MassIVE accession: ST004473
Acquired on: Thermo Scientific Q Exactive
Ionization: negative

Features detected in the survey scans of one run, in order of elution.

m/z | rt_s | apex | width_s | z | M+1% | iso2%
403.270 | 160 | 1.6e5 | 6 | - | - | -
118.030 | 160 | 1.6e5 | 6 | - | - | -
489.171 | 160 | 1.3e5 | 10 | - | - | -
134.025 | 160 | 1.2e5 | 5 | - | - | -
144.111 | 160 | 1.1e5 | 19 | - | - | -
155.071 | 160 | 8.7e4 | 20 | - | - | -
349.087 | 160 | 8.0e4 | 3 | - | - | -
191.108 | 160 | 7.7e4 | 8 | - | - | -
309.101 | 160 | 7.7e4 | 7 | - | - | -
227.129 | 160 | 7.6e4 | 10 | - | - | -
192.030 | 160 | 7.4e4 | 5 | - | - | -
94.030 | 160 | 7.3e4 | 62 | - | - | -
223.134 | 160 | 6.9e4 | 2 | - | - | -
455.219 | 160 | 6.7e4 | 3 | - | - | -
427.287 | 160 | 6.5e4 | 6 | - | - | -
136.052 | 160 | 6.4e4 | 9 | - | - | -
422.230 | 160 | 5.7e4 | 7 | - | - | -
202.051 | 161 | 4.2e5 | 6 | 1 | 14 | -
130.944 | 161 | 1.7e5 | 7 | - | - | -
299.259 | 161 | 1.5e5 | 7 | - | - | -
132.082 | 161 | 1.3e5 | 5 | - | - | -
147.012 | 161 | 1.0e5 | 9 | - | - | -
185.082 | 161 | 9.6e4 | 14 | - | - | -
436.291 | 161 | 9.3e4 | 3 | - | - | -
99.926 | 161 | 8.1e4 | 13 | - | - | -
196.025 | 161 | 7.1e4 | 9 | - | - | -
173.118 | 161 | 7.0e4 | 7 | - | - | -
125.097 | 161 | 6.9e4 | 41 | - | - | -
155.108 | 161 | 6.7e4 | 18 | - | - | -
132.923 | 161 | 5.7e4 | 6 | - | - | -
199.007 | 161 | 5.4e4 | 10 | - | - | -
409.273 | 161 | 5.3e4 | 2 | - | - | -
315.254 | 161 | 4.9e4 | 10 | - | - | -
235.134 | 161 | 4.7e4 | 6 | - | - | -
156.005 | 161 | 4.4e4 | 78 | - | - | -
213.150 | 161 | 1.2e5 | 7 | - | - | -
127.004 | 161 | 1.1e5 | 13 | - | - | -
149.061 | 161 | 1.0e5 | 5 | - | - | -
199.134 | 161 | 7.4e4 | 10 | - | - | -
88.004 | 161 | 7.1e4 | 6 | - | - | -
